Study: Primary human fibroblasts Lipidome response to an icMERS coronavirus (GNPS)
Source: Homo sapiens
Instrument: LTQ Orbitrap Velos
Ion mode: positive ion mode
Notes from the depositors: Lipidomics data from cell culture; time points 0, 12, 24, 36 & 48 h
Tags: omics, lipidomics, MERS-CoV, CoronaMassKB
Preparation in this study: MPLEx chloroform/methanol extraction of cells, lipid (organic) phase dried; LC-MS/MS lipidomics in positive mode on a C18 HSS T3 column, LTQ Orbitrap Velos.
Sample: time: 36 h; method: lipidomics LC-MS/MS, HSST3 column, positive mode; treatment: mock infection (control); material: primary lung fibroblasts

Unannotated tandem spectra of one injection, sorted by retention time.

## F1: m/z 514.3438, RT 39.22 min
strong (>30%): 458.297
medium (5-30%): 402.260
weak (<5%): 497.479 496.379 459.236

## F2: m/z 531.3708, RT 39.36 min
strong (>30%): 513.596 475.435
medium (5-30%): 473.303 486.427 457.362 487.538 471.501 512.515 488.699 514.468 499.481 443.453
weak (<5%): 221.238 373.396 325.267 419.416 401.294 485.510

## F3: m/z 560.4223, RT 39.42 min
strong (>30%): 542.582 543.521 473.415 541.558 504.406
medium (5-30%): 442.441 502.544 525.555 475.241 516.509 515.415 503.445 498.434 500.560 499.478 528.510 497.515 486.528

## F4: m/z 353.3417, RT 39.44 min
strong (>30%): 335.352
medium (5-30%): 317.334 167.136 295.349 321.341 123.063 336.175 177.219
weak (<5%): 195.229 191.245 297.242 149.187 109.096 265.253 255.316 111.148 233.237 269.243

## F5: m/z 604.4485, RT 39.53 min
strong (>30%): 586.629 132.132 587.624
medium (5-30%): 585.941 492.664 546.769 568.539 545.543 530.680 516.466 519.262 265.272 559.853 569.465 491.898 517.474 473.565 488.305

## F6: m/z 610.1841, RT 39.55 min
strong (>30%): 355.069 285.009
medium (5-30%): 221.084 299.061 149.045 239.094 281.051 400.984 415.036 418.995 344.976 167.055
weak (<5%): 266.999 225.042

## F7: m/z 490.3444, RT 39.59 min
strong (>30%): 336.361 95.085
medium (5-30%): 251.224 199.239 388.369 199.104 113.893

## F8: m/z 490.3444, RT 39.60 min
strong (>30%): 472.482 473.457 455.345
medium (5-30%): 430.381 471.494 434.358 402.172 433.391 329.337 364.350 405.492 446.384 324.382 416.428 445.369 444.657 448.428 432.381

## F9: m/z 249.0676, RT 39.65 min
strong (>30%): 132.101 231.208
medium (5-30%): 118.099 203.156 189.216 149.190 207.205
weak (<5%): 193.201 191.111 123.059 175.075 132.852 230.221 232.202

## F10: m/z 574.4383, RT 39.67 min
strong (>30%): 516.422 556.487 473.403
medium (5-30%): 518.555 517.438 557.462 555.514 515.419 565.936 255.258 539.464 489.568 227.155 514.432 511.456 502.171 542.444 283.328

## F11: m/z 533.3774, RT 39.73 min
strong (>30%): 474.398 473.499 515.512
medium (5-30%): 475.445 516.458 497.524 459.344 477.398
weak (<5%): 445.485 418.421 501.565

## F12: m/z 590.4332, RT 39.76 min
strong (>30%): 573.493 572.604
medium (5-30%): 532.506 530.630 571.902 558.658 545.565 528.943
weak (<5%): 490.578 505.558 478.571 534.475 554.495 476.335 531.448 574.121 575.361 582.074
